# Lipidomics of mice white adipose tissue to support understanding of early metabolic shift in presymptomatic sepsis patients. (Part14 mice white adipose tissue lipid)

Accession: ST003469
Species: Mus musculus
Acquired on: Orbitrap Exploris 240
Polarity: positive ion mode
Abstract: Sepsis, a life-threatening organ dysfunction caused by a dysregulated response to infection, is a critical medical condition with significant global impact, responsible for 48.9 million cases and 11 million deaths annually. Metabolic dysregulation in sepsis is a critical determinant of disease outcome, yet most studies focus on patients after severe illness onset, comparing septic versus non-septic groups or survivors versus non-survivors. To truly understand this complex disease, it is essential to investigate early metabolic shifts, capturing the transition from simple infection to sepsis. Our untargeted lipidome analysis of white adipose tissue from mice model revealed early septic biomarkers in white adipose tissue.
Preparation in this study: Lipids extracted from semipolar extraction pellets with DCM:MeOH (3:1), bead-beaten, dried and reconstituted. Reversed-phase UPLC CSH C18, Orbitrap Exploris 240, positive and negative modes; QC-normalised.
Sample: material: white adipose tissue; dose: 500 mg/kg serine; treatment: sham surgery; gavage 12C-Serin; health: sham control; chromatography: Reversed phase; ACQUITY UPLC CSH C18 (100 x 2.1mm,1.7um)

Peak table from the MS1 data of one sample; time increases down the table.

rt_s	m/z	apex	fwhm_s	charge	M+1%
33	221.170	1.4e6	3	2	28
33	265.196	5.9e5	3	-	-
33	628.383	1.6e5	3	-	-
33	521.335	1.4e6	3	1	32
33	256.850	1.4e6	3	-	-
33	362.759	1.0e6	3	-	-
33	219.712	7.1e5	3	2	38
33	441.332	5.6e5	3	-	-
33	469.363	4.8e5	3	1	39
33	235.185	4.8e5	3	-	-
33	315.204	3.4e5	3	-	-
33	529.385	3.1e5	3	-	-
33	456.793	3.1e5	3	-	-
33	401.262	1.6e5	4	-	-
33	258.170	1.5e5	3	-	-
34	585.375	1.1e6	3	-	-
34	564.359	8.0e5	3	1	39
34	239.248	7.6e5	3	-	-
34	608.385	5.9e5	3	-	-
34	629.400	5.4e5	3	-	-
34	652.411	5.2e5	3	-	-
34	225.232	2.5e5	3	-	-
34	499.374	2.0e5	3	-	-
34	740.464	1.8e5	3	-	-
35	344.228	1.6e6	2	-	-
35	476.306	1.3e6	2	1	26
35	327.201	1.1e6	2	-	-
35	520.333	1.1e6	2	-	-
35	371.228	4.4e5	3	-	-
35	643.415	3.2e5	3	-	-
35	528.410	2.8e5	2	-	-
46	483.249	1.4e6	4	-	-
47	736.354	1.6e6	5	-	-
48	498.804	1.6e6	3	2	49
48	429.227	8.0e5	3	-	-
50	355.070	6.4e5	4	-	-
50	214.253	4.3e5	3	-	-
50	222.113	2.5e5	70	-	-
50	207.051	1.7e5	3	-	-
50	426.342	1.6e5	10	-	-
